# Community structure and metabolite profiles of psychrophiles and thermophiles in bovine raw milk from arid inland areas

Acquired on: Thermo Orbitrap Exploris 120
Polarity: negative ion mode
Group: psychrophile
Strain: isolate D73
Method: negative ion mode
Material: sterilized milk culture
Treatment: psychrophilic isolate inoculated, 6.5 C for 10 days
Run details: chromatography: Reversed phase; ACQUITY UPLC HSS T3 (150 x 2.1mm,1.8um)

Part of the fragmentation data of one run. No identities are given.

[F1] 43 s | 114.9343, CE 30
<peaks>
114.9344 [999],
76.2611 [170],
71.0143 [349]
</peaks>

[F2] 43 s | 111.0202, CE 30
<peaks>
111.0201 [999],
88.7743 [128],
84.2967 [149],
48.2417 [140],
47.8526 [134],
42.1606 [123],
41.9988 [437],
41.5068 [136]
</peaks>

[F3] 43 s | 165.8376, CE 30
<peaks>
165.8379 [999],
136.1027 [38],
121.0299 [345],
75.0084 [43],
71.8895 [39]
</peaks>

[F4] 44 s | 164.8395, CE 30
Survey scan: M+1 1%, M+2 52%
<peaks>
164.8393 [999],
153.1116 [12],
121.0299 [64],
75.0091 [16]
</peaks>

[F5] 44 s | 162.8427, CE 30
<peaks>
162.8427 [999],
120.9288 [17]
</peaks>

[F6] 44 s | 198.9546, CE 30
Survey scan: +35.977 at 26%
<peaks>
198.9548 [999],
180.9440 [72],
164.8358 [94],
162.8389 [89]
</peaks>

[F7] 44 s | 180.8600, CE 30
<peaks>
180.8594 [999],
144.9668 [20],
140.0505 [23],
112.1174 [23]
</peaks>

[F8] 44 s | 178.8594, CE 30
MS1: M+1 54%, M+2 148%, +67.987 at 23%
<peaks>
178.8588 [999],
163.8665 [6],
161.0459 [21],
146.1078 [7],
134.0620 [9],
89.0247 [15],
85.0297 [10],
59.0138 [7],
44.9983 [6]
</peaks>

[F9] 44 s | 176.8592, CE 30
<peaks>
176.8593 [999],
163.1395 [43],
87.1607 [37]
</peaks>

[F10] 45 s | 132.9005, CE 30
<peaks>
132.9005 [999],
115.0039 [44],
96.9697 [21],
85.9879 [22]
</peaks>

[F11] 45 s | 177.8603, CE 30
<peaks>
177.8604 [999],
150.3408 [62],
50.3535 [54],
44.3161 [55]
</peaks>

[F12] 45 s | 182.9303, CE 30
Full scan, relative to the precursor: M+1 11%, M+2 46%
<peaks>
182.9306 [895],
173.1544 [34],
169.8362 [35],
135.0677 [32],
129.0791 [40],
61.9885 [999]
</peaks>

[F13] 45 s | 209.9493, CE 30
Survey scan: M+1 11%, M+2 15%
<peaks>
209.9494 [621],
61.9885 [999]
</peaks>

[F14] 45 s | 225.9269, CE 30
<peaks>
225.9270 [469],
61.9885 [999]
</peaks>

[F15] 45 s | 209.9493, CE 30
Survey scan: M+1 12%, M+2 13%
<peaks>
63.9928 [35],
61.9885 [999]
</peaks>

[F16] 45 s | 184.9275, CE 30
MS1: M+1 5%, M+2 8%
<peaks>
184.9279 [957],
183.1420 [449],
179.0223 [408],
158.7977 [427],
61.9887 [999]
</peaks>

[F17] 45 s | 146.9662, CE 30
<peaks>
61.9885 [999]
</peaks>

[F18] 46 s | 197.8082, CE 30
<peaks>
197.8082 [991],
162.8397 [798],
160.8427 [373],
152.9124 [219],
127.0916 [85],
119.9244 [88],
106.9192 [129],
78.8979 [90],
61.9886 [999]
</peaks>

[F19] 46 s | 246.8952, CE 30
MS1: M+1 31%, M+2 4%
<peaks>
201.9005 [47],
200.9033 [67],
199.9022 [491],
61.9885 [999]
</peaks>

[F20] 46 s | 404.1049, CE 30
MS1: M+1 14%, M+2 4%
<peaks>
61.9885 [999]
</peaks>

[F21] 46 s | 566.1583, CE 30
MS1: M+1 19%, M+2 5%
<peaks>
61.9885 [999]
</peaks>

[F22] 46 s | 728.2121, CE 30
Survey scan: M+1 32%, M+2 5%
<peaks>
720.2455 [471],
341.1098 [874],
323.0987 [999],
221.0676 [645],
177.0973 [531],
155.1915 [484]
</peaks>

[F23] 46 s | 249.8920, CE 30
<peaks>
249.8904 [177],
215.2240 [82],
203.8997 [458],
109.9788 [96],
91.0569 [102],
61.9885 [999]
</peaks>

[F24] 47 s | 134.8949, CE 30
<peaks>
134.9394 [6],
134.9220 [6],
134.9161 [6],
134.8950 [999],
134.8680 [7],
134.8594 [7]
</peaks>

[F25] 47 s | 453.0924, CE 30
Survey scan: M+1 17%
<peaks>
298.8735 [32],
216.4019 [31],
195.0688 [34],
110.9760 [999]
</peaks>

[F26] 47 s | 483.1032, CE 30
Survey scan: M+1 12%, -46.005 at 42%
<peaks>
196.6864 [102],
157.7818 [151],
140.9865 [999],
129.0002 [110],
124.7662 [96],
72.4971 [99],
69.3646 [93],
56.0225 [96],
52.6346 [91]
</peaks>

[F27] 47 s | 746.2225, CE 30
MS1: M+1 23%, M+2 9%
<peaks>
744.6658 [962],
566.8030 [892],
246.1970 [999],
239.6603 [714],
98.1598 [944],
94.6186 [864]
</peaks>

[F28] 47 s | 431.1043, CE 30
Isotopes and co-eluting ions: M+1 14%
<peaks>
413.0010 [130],
213.8363 [95],
167.1070 [90],
88.9881 [999]
</peaks>

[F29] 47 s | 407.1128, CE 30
<peaks>
136.9718 [67],
131.0401 [66],
63.9929 [222],
61.9885 [999]
</peaks>

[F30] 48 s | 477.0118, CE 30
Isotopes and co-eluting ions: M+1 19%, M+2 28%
<peaks>
253.2451 [896],
246.9475 [999],
245.8432 [833],
212.1351 [862],
160.9579 [966],
99.0813 [988]
</peaks>

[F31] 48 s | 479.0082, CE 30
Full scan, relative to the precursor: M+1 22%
<peaks>
433.3418 [786],
136.9911 [999],
125.1307 [943],
85.0159 [703]
</peaks>

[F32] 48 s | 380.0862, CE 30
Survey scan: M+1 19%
<peaks>
318.1101 [845],
245.1569 [981],
179.0567 [842],
89.0250 [999]
</peaks>

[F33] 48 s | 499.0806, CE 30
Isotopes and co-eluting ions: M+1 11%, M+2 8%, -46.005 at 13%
<peaks>
301.5457 [207],
268.9459 [178],
156.9634 [999],
142.7750 [178],
126.5703 [183],
87.4010 [194]
</peaks>

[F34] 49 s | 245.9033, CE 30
<peaks>
199.9021 [492],
198.9053 [228],
152.9124 [85],
61.9885 [999]
</peaks>

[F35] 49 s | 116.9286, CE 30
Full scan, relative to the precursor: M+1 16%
<peaks>
116.9289 [999],
73.0297 [114],
59.0144 [48]
</peaks>

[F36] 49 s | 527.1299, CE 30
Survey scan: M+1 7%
<peaks>
263.3358 [73],
217.7057 [60],
185.0129 [999],
89.6939 [59]
</peaks>

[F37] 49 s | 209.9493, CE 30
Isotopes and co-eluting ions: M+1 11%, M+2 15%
<peaks>
209.9494 [706],
61.9885 [999]
</peaks>

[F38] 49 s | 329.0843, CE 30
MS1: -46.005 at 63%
<peaks>
319.3694 [288],
299.7299 [281],
210.0837 [270],
63.9822 [271],
61.9887 [999]
</peaks>

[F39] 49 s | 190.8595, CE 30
<peaks>
173.0465 [548],
144.8667 [813],
129.0569 [373],
129.0200 [999],
90.9608 [318],
56.0548 [309],
48.9343 [273]
</peaks>

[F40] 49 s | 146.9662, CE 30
<peaks>
61.9885 [999]
</peaks>

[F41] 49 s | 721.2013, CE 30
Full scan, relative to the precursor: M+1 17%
<peaks>
201.9794 [999],
172.5900 [975],
165.0396 [878],
102.7441 [871],
95.4960 [805]
</peaks>

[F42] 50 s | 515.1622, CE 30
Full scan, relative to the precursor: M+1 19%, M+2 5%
<peaks>
407.2902 [51],
173.0457 [999],
129.0567 [170],
102.0551 [48]
</peaks>

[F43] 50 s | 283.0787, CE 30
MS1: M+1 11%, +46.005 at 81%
<peaks>
160.0055 [53],
154.0975 [53],
84.9171 [49],
61.9885 [999]
</peaks>

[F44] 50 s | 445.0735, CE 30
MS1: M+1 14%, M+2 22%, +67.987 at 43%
<peaks>
270.1201 [586],
203.7788 [602],
178.4913 [501],
136.4182 [662],
127.6939 [550],
96.1391 [591],
88.3400 [527],
61.9887 [999]
</peaks>

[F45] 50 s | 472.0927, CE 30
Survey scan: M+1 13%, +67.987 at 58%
<peaks>
275.4915 [760],
235.7064 [785],
137.8093 [735],
137.2471 [999],
131.6753 [791],
52.7858 [850]
</peaks>

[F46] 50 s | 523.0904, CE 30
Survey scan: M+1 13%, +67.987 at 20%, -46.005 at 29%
<peaks>
415.3591 [53],
411.3257 [61],
256.2255 [49],
151.1170 [45],
112.9858 [999],
85.9440 [47],
71.0084 [53]
</peaks>

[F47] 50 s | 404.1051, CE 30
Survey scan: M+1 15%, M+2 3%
<peaks>
61.9885 [999]
</peaks>

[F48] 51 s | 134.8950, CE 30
<peaks>
134.8951 [999],
116.0675 [9]
</peaks>

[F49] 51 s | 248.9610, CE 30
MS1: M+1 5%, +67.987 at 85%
<peaks>
124.0247 [211],
117.5772 [228],
112.9862 [999],
105.3399 [263],
102.8077 [226],
95.9822 [219],
95.6240 [234],
89.6303 [259],
88.6392 [236],
80.7010 [244],
67.2103 [225],
57.5205 [238]
</peaks>

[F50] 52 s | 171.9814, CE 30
<peaks>
87.0037 [999],
86.0071 [132]
</peaks>

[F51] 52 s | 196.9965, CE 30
<peaks>
87.0036 [999],
86.0073 [78]
</peaks>

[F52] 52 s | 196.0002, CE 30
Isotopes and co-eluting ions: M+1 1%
<peaks>
87.0036 [999],
86.0073 [504]
</peaks>

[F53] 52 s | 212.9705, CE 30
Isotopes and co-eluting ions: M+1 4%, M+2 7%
<peaks>
87.0037 [999],
86.0072 [149]
</peaks>

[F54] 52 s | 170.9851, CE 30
<peaks>
127.1394 [78],
87.0037 [999],
86.0073 [757]
</peaks>

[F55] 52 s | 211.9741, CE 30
<peaks>
87.0036 [999],
86.0073 [493]
</peaks>

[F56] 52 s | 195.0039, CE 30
<peaks>
87.0037 [512],
86.0073 [999]
</peaks>

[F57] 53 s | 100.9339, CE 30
<peaks>
100.9339 [999],
73.0297 [238],
59.0139 [69],
57.0347 [54]
</peaks>

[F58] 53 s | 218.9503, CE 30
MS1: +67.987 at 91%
<peaks>
214.6524 [196],
178.7879 [183],
116.8335 [193],
112.9857 [999],
69.1165 [184],
61.6683 [193],
57.3103 [200]
</peaks>

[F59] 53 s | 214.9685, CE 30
<peaks>
107.5374 [343],
87.0039 [999],
69.1600 [333]
</peaks>

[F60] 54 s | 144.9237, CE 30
<peaks>
100.9341 [999],
76.4881 [218],
67.6090 [229],
60.4799 [204],
55.8164 [259],
51.5946 [228],
41.1562 [253]
</peaks>

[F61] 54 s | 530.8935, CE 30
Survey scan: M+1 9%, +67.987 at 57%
<peaks>
523.0208 [303],
499.5938 [372],
286.9393 [999],
279.1033 [293],
262.0189 [310],
258.9424 [535],
218.9502 [741],
104.9199 [282]
</peaks>

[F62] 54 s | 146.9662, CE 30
<peaks>
135.1470 [71],
66.9984 [62],
61.9885 [999]
</peaks>

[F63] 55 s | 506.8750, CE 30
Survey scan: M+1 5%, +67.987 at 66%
<peaks>
481.1702 [54],
286.9383 [478],
218.9751 [53],
218.9502 [999],
112.9867 [90]
</peaks>
